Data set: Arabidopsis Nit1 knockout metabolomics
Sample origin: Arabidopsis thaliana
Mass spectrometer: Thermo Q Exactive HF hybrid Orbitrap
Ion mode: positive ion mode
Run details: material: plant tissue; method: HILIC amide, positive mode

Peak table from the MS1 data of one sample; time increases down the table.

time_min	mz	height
0.05	84.045	5.4e5
0.12	130.050	1.4e6
0.12	122.097	7.0e5
0.12	106.050	5.8e5
0.12	92.037	1.2e6
0.14	106.050	5.7e5
0.15	61.040	1.3e6
0.16	88.076	3.7e6
0.16	74.097	7.4e5
0.19	61.040	1.3e6
0.19	92.037	1.0e6
0.21	88.076	3.8e6
0.22	61.040	1.6e6
0.22	84.045	6.6e5
0.23	92.037	1.1e6
0.25	88.076	3.7e6
0.26	101.080	5.4e5
0.28	118.065	1.8e6
0.29	214.080	5.8e5
0.30	88.076	3.8e6
0.31	74.097	5.8e5
0.31	114.092	5.7e5
0.32	122.097	7.2e5
0.33	92.037	1.1e6
0.33	74.097	6.9e5
0.33	84.045	6.5e5
0.36	163.133	2.2e6
0.36	214.101	5.2e5
0.39	106.050	5.4e5
0.40	88.076	3.8e6
0.41	74.097	6.5e5
0.43	130.050	1.4e6
0.44	92.037	1.3e6
0.44	114.092	5.4e5
0.48	61.040	1.4e6
0.48	74.097	6.2e5
0.48	77.039	5.4e5
0.49	118.065	1.8e6
0.49	146.064	4.9e6
0.49	88.076	3.9e6
0.49	106.050	6.1e5
0.50	144.982	3.1e6
0.50	92.037	9.3e5
0.50	74.097	6.5e5
0.51	84.045	6.3e5
0.52	114.092	5.9e5
0.55	88.076	3.7e6
0.58	163.133	2.2e6
0.58	61.040	1.5e6
0.58	74.097	7.3e5
0.60	118.065	1.8e6
0.61	144.982	2.9e6
0.61	84.045	6.0e5
0.62	118.065	1.7e6
0.63	88.076	3.8e6
0.63	122.097	7.0e5
0.65	61.040	1.5e6
0.68	124.087	5.3e5
0.68	92.037	9.4e5
0.68	114.092	5.6e5
0.69	118.065	1.7e6
0.70	170.118	3.8e6
0.71	102.128	4.1e6
0.71	130.050	1.5e6
0.71	92.037	1.4e6
0.71	106.050	5.3e5
0.72	88.076	3.8e6
0.72	144.982	2.9e6
0.72	84.045	6.3e5
0.75	61.040	1.4e6
0.75	118.065	1.9e6
0.76	92.037	9.1e5
0.78	74.097	6.3e5
0.79	88.076	3.9e6
0.79	144.982	3.0e6
0.79	135.017	9.8e5
0.79	368.983	7.1e5
0.79	370.980	6.6e5
0.80	146.981	1.4e6
0.82	106.050	6.0e5
0.82	88.076	3.7e6
0.82	92.037	6.0e5
0.86	647.460	8.7e5
0.86	610.185	7.9e5
0.87	871.574	1.5e6
0.87	708.513	9.7e5
0.87	701.411	5.7e5
0.88	608.526	8.6e5
0.89	118.065	1.7e6
0.89	518.369	1.4e6
0.89	391.285	7.4e5
0.89	419.316	5.4e5
0.89	376.306	8.7e5
0.89	359.280	6.2e5
0.90	364.270	3.5e6
0.90	347.243	1.4e6
0.90	123.117	1.4e6
0.90	205.086	1.3e6
0.90	273.206	9.9e5
0.90	317.115	5.6e5
